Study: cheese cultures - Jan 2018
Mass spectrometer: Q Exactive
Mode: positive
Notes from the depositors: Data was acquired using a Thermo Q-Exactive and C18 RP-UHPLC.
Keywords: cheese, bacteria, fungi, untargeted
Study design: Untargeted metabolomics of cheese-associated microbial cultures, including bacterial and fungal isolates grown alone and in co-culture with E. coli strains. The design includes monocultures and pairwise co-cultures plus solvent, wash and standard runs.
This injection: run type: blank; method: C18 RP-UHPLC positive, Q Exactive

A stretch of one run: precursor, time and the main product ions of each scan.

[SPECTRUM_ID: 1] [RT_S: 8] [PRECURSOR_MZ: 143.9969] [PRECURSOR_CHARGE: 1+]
# mz	norm. int.
79.0181	10.0
84.9598	100.0
88.0232	4.8
97.0076	13.1
102.9702	19.4
120.0236	42.1
120.9808	6.8
121.9662	5.4
122.0192	75.0

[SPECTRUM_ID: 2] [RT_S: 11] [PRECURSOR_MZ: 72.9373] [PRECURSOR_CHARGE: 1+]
# mz	norm. int.
55.0547	96.2
55.9349	14.5
56.0580	6.0
57.0578	23.2
72.9374	100.0

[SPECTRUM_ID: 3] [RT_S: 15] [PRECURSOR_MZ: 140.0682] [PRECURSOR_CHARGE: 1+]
# mz	norm. int.
56.9653	6.0
74.0967	64.3
80.9452	4.7
82.0139	6.1
100.0243	40.9
114.0889	5.7
116.9657	22.6
116.9718	25.3
118.0349	15.1
140.0682	100.0

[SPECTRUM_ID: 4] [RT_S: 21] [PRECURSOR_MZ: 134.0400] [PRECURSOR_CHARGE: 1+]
# mz	norm. int.
56.9653	5.2
78.9972	8.3
84.9598	25.4
93.0127	6.0
97.0077	39.2
102.0130	8.7
102.9703	5.1
111.0233	70.5
120.0236	100.0
134.0392	40.4

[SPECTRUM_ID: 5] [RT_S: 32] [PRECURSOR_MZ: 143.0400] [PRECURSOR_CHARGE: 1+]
# mz	norm. int.
56.9653	5.6
70.0128	9.7
79.0180	53.6
84.9598	96.2
88.0232	28.6
97.0076	18.2
102.0130	8.5
102.9702	18.9
120.0236	100.0
120.9807	6.6

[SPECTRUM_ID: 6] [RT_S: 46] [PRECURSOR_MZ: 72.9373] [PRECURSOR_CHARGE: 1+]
# mz	norm. int.
55.0547	96.3
55.9348	14.4
57.0578	25.6
72.9374	100.0

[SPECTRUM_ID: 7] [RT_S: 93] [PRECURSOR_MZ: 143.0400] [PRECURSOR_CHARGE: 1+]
# mz	norm. int.
70.0129	5.2
72.9374	5.3
79.0180	31.2
84.9598	100.0
88.0232	17.5
97.0076	15.7
102.0130	6.9
102.9702	19.9
120.0236	90.7
120.9808	6.5

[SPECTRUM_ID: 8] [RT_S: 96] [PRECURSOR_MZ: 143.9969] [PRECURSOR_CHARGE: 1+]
# mz	norm. int.
56.9653	4.2
79.0181	14.3
84.9598	100.0
88.0232	9.5
97.0077	10.6
102.9703	18.9
120.0236	34.7
120.9809	7.2
121.9662	6.8
122.0193	68.6

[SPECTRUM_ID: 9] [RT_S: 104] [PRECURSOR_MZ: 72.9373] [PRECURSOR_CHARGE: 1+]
# mz	norm. int.
55.0547	90.9
55.9349	13.5
56.0580	6.5
57.0577	24.6
72.9373	100.0

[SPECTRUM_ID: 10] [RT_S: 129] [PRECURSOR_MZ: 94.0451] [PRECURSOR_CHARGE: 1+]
# mz	norm. int.
71.0293	100.0
80.0345	24.4

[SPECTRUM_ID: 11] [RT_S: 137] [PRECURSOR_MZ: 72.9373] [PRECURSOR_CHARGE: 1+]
# mz	norm. int.
55.0547	100.0
55.9349	16.7
56.0580	5.9
57.0578	28.2
72.9373	99.7

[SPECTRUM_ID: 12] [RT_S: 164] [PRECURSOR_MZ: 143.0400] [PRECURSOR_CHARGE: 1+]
# mz	norm. int.
70.0128	5.1
72.9374	4.3
79.0180	35.7
84.9597	100.0
88.0231	19.0
97.0076	18.3
102.0130	7.1
102.9702	19.7
120.0235	91.0
120.9807	7.3

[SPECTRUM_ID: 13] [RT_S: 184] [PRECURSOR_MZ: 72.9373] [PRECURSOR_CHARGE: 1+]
# mz	norm. int.
55.0547	100.0
55.9349	9.7
56.0581	7.4
57.0578	28.1
61.0108	4.4
72.9374	47.5

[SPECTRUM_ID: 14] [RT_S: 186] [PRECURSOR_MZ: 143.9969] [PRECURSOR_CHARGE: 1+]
# mz	norm. int.
79.0180	14.9
84.9598	100.0
88.0232	7.5
97.0076	13.9
102.9702	20.8
120.0236	44.6
120.9807	7.8
121.9661	8.7
122.0192	92.2

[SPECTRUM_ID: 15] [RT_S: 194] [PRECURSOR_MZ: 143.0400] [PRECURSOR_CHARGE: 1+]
# mz	norm. int.
70.0128	7.0
78.9972	4.8
79.0181	44.4
84.9598	81.8
88.0232	24.2
97.0076	18.9
102.0130	7.4
102.9703	15.6
120.0236	100.0
120.9808	4.9

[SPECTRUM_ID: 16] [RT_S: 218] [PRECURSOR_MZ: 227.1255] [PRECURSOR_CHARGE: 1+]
# mz	norm. int.
84.9599	22.8
144.9931	6.5
162.0078	7.7
163.0026	17.4
227.1257	100.0

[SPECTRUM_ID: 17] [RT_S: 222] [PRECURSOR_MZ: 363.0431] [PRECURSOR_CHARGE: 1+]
# mz	norm. int.
84.9598	5.4
180.0450	4.2
208.0389	27.7
226.0506	11.0
232.9279	6.6
323.0561	15.3
335.0478	36.0
353.0592	100.0
354.0633	4.0
363.0440	49.9

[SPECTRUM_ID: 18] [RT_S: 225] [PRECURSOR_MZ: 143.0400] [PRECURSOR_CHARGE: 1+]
# mz	norm. int.
56.9653	4.9
70.0129	7.7
79.0181	41.8
84.9598	68.2
88.0232	23.6
97.0076	19.4
102.0130	8.4
102.9702	11.8
120.0236	100.0
120.9808	4.9

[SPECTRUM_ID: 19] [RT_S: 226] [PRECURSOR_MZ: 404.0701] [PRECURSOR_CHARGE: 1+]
# mz	norm. int.
208.0393	18.6
226.0501	4.6
335.0475	37.5
353.0591	89.0
354.0615	4.3
363.0435	100.0
364.0467	12.3
371.0696	82.7
381.0539	25.5

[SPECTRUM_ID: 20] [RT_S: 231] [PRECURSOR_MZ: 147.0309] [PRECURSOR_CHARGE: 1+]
# mz	norm. int.
64.9277	11.5
88.9527	10.8
97.0077	38.6
120.0235	12.8
122.0191	25.6
123.0226	15.3
123.9643	63.9
124.0149	100.0
128.9508	21.8
142.0257	12.6

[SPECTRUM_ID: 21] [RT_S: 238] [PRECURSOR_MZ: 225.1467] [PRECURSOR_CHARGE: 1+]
# mz	norm. int.
84.9597	46.9
101.9501	19.1
113.9637	6.1
119.9609	6.1
143.9971	18.6
160.9865	16.4
162.0075	53.5
178.9987	5.0
180.0175	6.9
225.1464	100.0

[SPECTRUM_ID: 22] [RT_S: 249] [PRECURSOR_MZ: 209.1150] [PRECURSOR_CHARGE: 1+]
# mz	norm. int.
84.9598	100.0
85.9631	8.0
86.9557	4.5
102.9703	18.9
120.9808	6.9
125.9862	11.2
126.9897	4.3
143.9968	25.0
145.0006	9.0
209.1149	39.5

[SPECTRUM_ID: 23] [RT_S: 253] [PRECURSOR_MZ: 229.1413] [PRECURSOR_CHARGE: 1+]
# mz	norm. int.
52.5881	1.8
57.1160	2.3
86.1887	2.3
103.1978	2.4
229.1412	100.0

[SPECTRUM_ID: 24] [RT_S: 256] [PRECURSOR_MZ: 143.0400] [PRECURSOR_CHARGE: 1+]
# mz	norm. int.
56.9652	8.8
60.9581	4.2
70.0128	19.0
79.0180	100.0
84.9598	30.2
88.0232	47.1
97.0076	10.8
102.0129	4.4
102.9702	6.4
120.0236	55.6

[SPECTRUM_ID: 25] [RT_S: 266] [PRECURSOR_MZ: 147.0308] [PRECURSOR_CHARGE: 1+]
# mz	norm. int.
64.9277	10.3
88.9526	13.4
97.0077	23.4
120.0236	8.5
122.0192	19.6
123.0226	12.8
123.9643	54.6
124.0149	100.0
128.9506	8.5
142.0256	13.2

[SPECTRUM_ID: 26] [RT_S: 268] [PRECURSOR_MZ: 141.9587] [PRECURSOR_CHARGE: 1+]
# mz	norm. int.
56.9652	8.7
60.9580	5.6
70.0128	19.7
79.0180	100.0
88.0232	58.0
97.0077	9.9
102.0130	5.0
113.9637	4.3
118.9678	5.3
120.0236	55.3

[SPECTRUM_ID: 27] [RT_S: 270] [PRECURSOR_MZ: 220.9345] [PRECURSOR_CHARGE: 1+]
# mz	norm. int.
84.9598	9.4
90.9768	56.7
97.9913	10.7
116.0016	8.6
134.0126	11.2
156.9704	14.8
174.9848	100.0
175.0278	36.9
193.0384	11.8
198.0011	49.4

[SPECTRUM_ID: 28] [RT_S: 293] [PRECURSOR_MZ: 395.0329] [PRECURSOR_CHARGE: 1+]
# mz	norm. int.
349.0271	4.1
355.0445	32.5
367.0380	81.6
368.0393	8.2
370.0223	10.4
385.0488	100.0
386.0517	10.6

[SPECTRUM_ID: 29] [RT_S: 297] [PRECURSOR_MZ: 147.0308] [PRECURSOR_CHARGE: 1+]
# mz	norm. int.
64.9275	10.5
64.9552	10.4
88.9527	8.8
97.0076	16.2
122.0191	22.5
123.0229	10.7
123.9644	65.3
124.0150	100.0
142.0254	8.3
147.0307	9.8

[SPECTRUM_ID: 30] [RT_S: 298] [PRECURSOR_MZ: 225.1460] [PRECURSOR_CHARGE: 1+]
# mz	norm. int.
84.9597	82.2
101.9498	54.6
119.9607	21.2
137.9710	28.1
143.9973	47.5
160.9868	56.0
161.9695	10.7
162.0073	100.0
178.9978	9.9
225.1463	44.7

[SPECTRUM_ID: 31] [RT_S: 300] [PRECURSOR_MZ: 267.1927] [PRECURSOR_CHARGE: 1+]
# mz	norm. int.
84.9324	6.8
118.1566	6.0
220.9054	10.0
227.0964	7.9
245.1057	25.9
263.1161	13.0
267.1930	100.0

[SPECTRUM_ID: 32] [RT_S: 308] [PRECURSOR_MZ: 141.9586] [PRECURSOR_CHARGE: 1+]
# mz	norm. int.
56.9653	7.9
60.9581	4.9
70.0128	16.2
79.0180	100.0
88.0232	51.6
97.0077	5.1
118.9676	4.9
120.0236	27.4

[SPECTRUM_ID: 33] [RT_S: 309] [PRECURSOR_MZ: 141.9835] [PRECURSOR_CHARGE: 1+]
# mz	norm. int.
56.9653	14.1
70.0129	19.7
79.0181	100.0
84.9598	34.0
88.0232	51.0
97.0076	11.3
102.9702	6.8
120.0236	32.8
121.9661	13.8
122.0192	96.3

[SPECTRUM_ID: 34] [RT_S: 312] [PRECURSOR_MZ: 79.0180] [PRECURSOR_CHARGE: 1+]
# mz	norm. int.
56.9653	29.4
61.0111	20.4
62.0188	5.2
63.9981	74.1
67.5103	6.5
76.5153	3.2
79.0214	100.0

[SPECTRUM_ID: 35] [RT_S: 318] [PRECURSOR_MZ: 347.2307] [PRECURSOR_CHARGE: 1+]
# mz	norm. int.
72.6767	1.7
80.9479	10.1
84.5341	2.0
93.2918	2.0
120.5120	1.9
162.5479	2.0
224.3277	2.0
249.4082	2.0
290.5007	2.2
347.2304	100.0

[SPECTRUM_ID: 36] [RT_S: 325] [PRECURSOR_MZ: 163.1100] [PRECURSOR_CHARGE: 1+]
# mz	norm. int.
82.0139	19.8
100.0243	100.0
105.0335	6.0
116.9661	6.7
118.0349	38.1
123.0403	10.5
123.0803	4.7
139.9822	18.2
140.0298	25.8
163.1117	31.4

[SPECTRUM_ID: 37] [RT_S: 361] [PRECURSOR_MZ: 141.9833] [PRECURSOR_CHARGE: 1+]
# mz	norm. int.
56.9653	9.4
70.0129	17.8
79.0180	100.0
88.0232	47.5
118.9674	8.2
120.0236	7.4

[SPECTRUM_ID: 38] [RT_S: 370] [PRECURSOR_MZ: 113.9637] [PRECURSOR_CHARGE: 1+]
# mz	norm. int.
71.0294	100.0
72.9374	40.5
80.0346	18.1
90.9477	16.2
100.0245	4.3
113.9637	6.7

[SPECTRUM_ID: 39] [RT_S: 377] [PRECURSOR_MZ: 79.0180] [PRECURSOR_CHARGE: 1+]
# mz	norm. int.
53.0026	2.9
56.9652	4.7
61.0111	23.0
62.0188	5.3
62.9902	3.6
63.9981	69.1
79.0214	100.0

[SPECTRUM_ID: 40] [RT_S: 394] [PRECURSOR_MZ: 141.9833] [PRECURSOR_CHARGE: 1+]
# mz	norm. int.
56.9652	9.2
70.0128	21.3
79.0180	100.0
88.0231	46.0
118.9673	7.8

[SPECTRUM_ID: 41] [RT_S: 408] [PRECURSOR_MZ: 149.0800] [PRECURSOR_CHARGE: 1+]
# mz	norm. int.
105.0335	100.0
106.0369	6.3
149.0811	26.0

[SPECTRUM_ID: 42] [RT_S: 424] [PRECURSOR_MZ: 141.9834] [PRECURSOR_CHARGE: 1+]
# mz	norm. int.
56.9652	9.3
70.0128	21.0
79.0180	100.0
88.0232	43.1
118.9673	9.4

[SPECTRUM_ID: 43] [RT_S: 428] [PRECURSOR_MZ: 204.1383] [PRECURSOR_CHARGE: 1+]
# mz	norm. int.
72.9372	4.5
113.9636	53.5
121.9568	4.3
131.9743	24.5
139.9817	2.3
154.9902	9.6
163.0977	3.5
187.0979	2.4
189.1145	3.1
204.1383	100.0

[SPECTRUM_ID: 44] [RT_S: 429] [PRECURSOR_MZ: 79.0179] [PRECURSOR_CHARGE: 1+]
# mz	norm. int.
61.0110	25.4
62.0189	7.3
63.9981	75.7
79.0214	100.0

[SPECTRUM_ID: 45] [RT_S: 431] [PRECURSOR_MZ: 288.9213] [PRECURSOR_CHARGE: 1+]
# mz	norm. int.
84.9596	6.6
90.9766	100.0
220.9344	32.0
224.8966	7.8
237.9088	7.2
242.9077	16.9

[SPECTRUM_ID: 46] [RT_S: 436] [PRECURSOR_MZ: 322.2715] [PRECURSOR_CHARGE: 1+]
# mz	norm. int.
82.9449	5.1
84.9596	5.0
91.0543	86.2
181.0993	5.6
198.1276	30.2
206.9146	5.5
206.9826	5.0
276.8565	8.5
290.0674	5.7
322.2717	100.0

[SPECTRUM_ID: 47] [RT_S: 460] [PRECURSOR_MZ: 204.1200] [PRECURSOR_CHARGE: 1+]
# mz	norm. int.
72.9374	7.4
112.9665	5.3
113.9637	100.0
121.9569	6.1
131.9743	53.9
154.9903	18.8
187.0980	4.4

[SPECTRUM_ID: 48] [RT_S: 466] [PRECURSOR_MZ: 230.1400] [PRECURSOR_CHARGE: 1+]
# mz	norm. int.
58.0212	4.7
58.0656	5.7
82.9093	6.5
88.9761	5.5
100.8695	5.1
148.0867	11.1
189.1141	12.8
230.1418	100.0

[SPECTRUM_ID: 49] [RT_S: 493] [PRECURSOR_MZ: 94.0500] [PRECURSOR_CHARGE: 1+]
# mz	norm. int.
53.9979	21.2
54.0343	16.1
71.0294	100.0
80.0345	27.0

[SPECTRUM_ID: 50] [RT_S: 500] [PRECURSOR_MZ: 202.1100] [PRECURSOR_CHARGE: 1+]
# mz	norm. int.
78.9306	10.4
111.9682	53.4
114.9564	9.7
119.9571	100.0
129.9790	22.4
137.9675	44.9
152.9949	10.0
160.9840	11.8
178.9593	5.3
202.1111	35.1

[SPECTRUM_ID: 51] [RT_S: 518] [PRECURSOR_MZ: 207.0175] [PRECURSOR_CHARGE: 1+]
# mz	norm. int.
84.9597	4.8
115.9640	100.0
133.9745	32.1
156.9906	9.7
165.9909	7.9
184.0014	12.3

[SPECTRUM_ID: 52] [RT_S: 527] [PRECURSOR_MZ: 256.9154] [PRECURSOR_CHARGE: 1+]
# mz	norm. int.
109.1001	4.2
115.9640	5.2
140.0680	100.0
210.8834	4.4
233.9000	25.8

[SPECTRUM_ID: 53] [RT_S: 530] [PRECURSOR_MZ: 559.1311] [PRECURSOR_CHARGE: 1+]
# mz	norm. int.
71.9135	4.3
79.0480	4.2
80.9482	6.0
299.8101	5.2
522.8386	6.7
559.1325	100.0

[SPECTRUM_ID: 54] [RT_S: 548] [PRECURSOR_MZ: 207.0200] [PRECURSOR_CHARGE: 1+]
# mz	norm. int.
115.9640	100.0
116.9725	4.1
133.9745	32.9
156.9906	11.1
165.9908	7.9
184.0013	12.7

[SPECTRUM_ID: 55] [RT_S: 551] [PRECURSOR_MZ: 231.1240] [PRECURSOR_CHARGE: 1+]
# mz	norm. int.
148.0866	40.8
149.0705	19.3
149.0820	35.7
172.0869	8.6
189.1147	34.8
190.0589	10.4
190.0948	9.5
190.1086	29.8
214.0962	9.4
231.1200	100.0

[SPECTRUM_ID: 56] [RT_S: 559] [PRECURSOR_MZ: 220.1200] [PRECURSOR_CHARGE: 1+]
# mz	norm. int.
113.9636	14.4
137.9229	17.6
138.9587	24.9
155.9333	45.4
156.9696	100.0
178.0971	9.2
178.1335	9.7
178.9493	12.8
179.0930	9.9
179.9855	18.2

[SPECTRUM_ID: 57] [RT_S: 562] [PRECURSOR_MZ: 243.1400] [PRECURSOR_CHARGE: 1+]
# mz	norm. int.
107.9667	6.7
114.9562	47.4
116.9722	4.8
132.9668	24.4
133.9510	4.3
178.9596	100.0
189.0753	4.1
196.9697	14.0
201.1136	7.5
201.9759	23.8

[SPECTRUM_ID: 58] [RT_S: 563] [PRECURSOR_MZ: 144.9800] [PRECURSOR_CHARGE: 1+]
# mz	norm. int.
62.9294	17.0
103.9554	11.5
121.9660	100.0
144.9820	12.6

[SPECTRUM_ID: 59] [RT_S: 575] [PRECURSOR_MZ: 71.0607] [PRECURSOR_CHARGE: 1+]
# mz	norm. int.
54.0343	100.0
71.0607	96.4

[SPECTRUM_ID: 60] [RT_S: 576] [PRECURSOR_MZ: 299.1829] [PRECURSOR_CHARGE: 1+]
# mz	norm. int.
74.9543	3.5
84.0578	2.7
90.9768	19.2
121.9565	3.5
135.1686	3.2
176.8720	3.1
234.7363	4.7
235.8949	7.7
299.1826	100.0

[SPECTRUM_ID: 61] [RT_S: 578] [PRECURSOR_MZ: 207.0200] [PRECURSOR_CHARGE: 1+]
# mz	norm. int.
115.9640	100.0
133.9745	33.0
156.9906	11.3
165.9908	7.8
184.0013	12.8

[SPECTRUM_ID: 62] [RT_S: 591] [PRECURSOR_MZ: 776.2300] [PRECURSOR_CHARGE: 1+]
# mz	norm. int.
73.0471	41.0
91.0574	100.0
167.0554	25.5
223.0637	31.6
225.0428	23.5
285.0092	47.6
299.0612	68.4
355.0699	71.3
359.0284	38.5
371.1011	18.9

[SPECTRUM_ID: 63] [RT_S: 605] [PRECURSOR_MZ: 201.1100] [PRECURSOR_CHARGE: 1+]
# mz	norm. int.
74.0967	23.1
75.0997	7.6
90.9767	11.5
117.9597	22.0
119.9565	6.5
159.1573	7.4
160.0879	9.5
161.0184	7.6
161.0949	9.0
201.1133	100.0

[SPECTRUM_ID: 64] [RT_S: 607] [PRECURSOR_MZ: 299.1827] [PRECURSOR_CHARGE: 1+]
# mz	norm. int.
57.0621	1.9
74.9264	2.2
90.9766	13.1
150.1931	2.5
162.9976	3.3
235.8953	2.6
253.1775	9.2
299.1823	100.0

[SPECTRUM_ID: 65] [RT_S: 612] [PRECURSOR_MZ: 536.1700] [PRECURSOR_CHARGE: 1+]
# mz	norm. int.
73.0470	11.7
91.0573	22.8
149.0448	18.6
167.0554	44.3
239.0946	10.3
281.0502	10.7
299.0611	100.0
300.0612	14.1
344.9769	10.8
415.0362	7.4

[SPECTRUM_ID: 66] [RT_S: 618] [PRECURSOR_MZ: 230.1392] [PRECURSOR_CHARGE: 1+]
# mz	norm. int.
118.9494	15.8
119.9573	4.4
120.9643	4.4
136.9595	4.2
143.0336	3.8
148.0870	26.3
165.9621	26.3
183.9734	4.0
189.1134	13.8
230.1420	100.0

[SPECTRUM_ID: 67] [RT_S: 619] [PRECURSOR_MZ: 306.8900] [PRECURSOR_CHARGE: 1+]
# mz	norm. int.
83.0857	4.3
90.9766	100.0
167.9935	21.3
170.0303	15.3
214.1570	4.1

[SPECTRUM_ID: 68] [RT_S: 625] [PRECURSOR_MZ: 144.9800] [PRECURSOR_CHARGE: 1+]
# mz	norm. int.
62.9294	17.3
103.9555	11.5
121.9661	100.0
144.9821	13.7

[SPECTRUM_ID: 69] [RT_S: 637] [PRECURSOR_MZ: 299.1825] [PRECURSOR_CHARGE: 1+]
# mz	norm. int.
64.9781	1.8
75.8975	1.5
84.9071	1.6
87.9922	1.8
90.9765	10.3
137.8354	1.7
162.9977	7.7
227.2305	2.1
253.1777	8.6
299.1826	100.0

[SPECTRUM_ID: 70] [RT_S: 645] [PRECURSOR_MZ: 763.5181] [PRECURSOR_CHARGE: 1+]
# mz	norm. int.
59.0608	31.3
60.0448	11.3
101.0709	100.0

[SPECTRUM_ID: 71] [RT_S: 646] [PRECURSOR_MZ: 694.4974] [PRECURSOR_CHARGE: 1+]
# mz	norm. int.
57.0704	34.4
327.0777	14.8
383.1416	62.4
439.2029	84.2
495.2648	100.0
496.2735	23.4
551.3279	43.0
552.3290	9.7
607.3905	37.2
663.4483	10.0

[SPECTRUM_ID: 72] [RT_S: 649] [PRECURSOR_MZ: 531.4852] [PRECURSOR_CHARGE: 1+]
# mz	norm. int.
64.9778	3.8
67.0198	2.7
90.9767	18.1
158.9639	6.9
194.1543	3.4
226.9497	5.3
242.1046	3.4
283.7319	3.2
348.3481	3.3
531.4865	100.0

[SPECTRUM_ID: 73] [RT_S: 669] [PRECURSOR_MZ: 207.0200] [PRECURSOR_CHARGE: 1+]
# mz	norm. int.
115.9640	100.0
116.9726	4.0
133.9745	32.4
156.9907	10.3
165.1136	5.2
165.9909	7.6
184.0014	13.1

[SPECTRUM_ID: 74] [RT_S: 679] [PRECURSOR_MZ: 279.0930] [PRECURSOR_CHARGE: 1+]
# mz	norm. int.
90.9767	20.3
144.0029	7.1
219.0566	18.6
279.0924	100.0

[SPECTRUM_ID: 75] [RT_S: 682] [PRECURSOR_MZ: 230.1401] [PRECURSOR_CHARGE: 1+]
# mz	norm. int.
58.0655	5.5
64.9622	3.4
97.1312	3.8
118.9493	8.0
136.9601	4.4
148.0868	9.4
189.1135	8.1
197.0104	5.1
230.1416	100.0

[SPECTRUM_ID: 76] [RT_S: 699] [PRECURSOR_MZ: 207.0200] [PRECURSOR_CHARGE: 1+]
# mz	norm. int.
115.9640	100.0
116.9726	4.4
133.9746	32.5
156.9907	10.5
165.1136	4.6
165.9908	7.5
184.0014	12.2

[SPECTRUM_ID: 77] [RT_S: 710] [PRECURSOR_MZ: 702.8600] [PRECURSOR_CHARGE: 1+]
# mz	norm. int.
64.9778	9.5
90.9770	59.7
100.1321	7.0
158.9639	61.0
226.9515	100.0
276.2790	6.1
362.9246	22.1
489.9198	6.7

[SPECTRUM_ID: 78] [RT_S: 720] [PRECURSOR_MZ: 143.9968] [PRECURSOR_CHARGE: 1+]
# mz	norm. int.
56.9652	11.9
70.0128	25.9
79.0180	100.0
84.9597	8.0
88.0231	31.1
121.9660	12.2
122.0191	16.0

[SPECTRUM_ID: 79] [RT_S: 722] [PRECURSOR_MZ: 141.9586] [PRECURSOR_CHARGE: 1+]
# mz	norm. int.
56.9652	8.4
70.0128	24.4
79.0180	100.0
88.0231	38.2
118.9673	5.5
120.0235	6.2

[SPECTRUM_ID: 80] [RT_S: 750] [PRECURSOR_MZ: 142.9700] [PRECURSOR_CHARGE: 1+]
# mz	norm. int.
70.0128	4.1
78.9972	4.5
79.0180	20.7
84.9598	63.5
88.0232	11.9
97.0076	18.2
102.0130	8.3
102.9702	12.2
120.0236	100.0
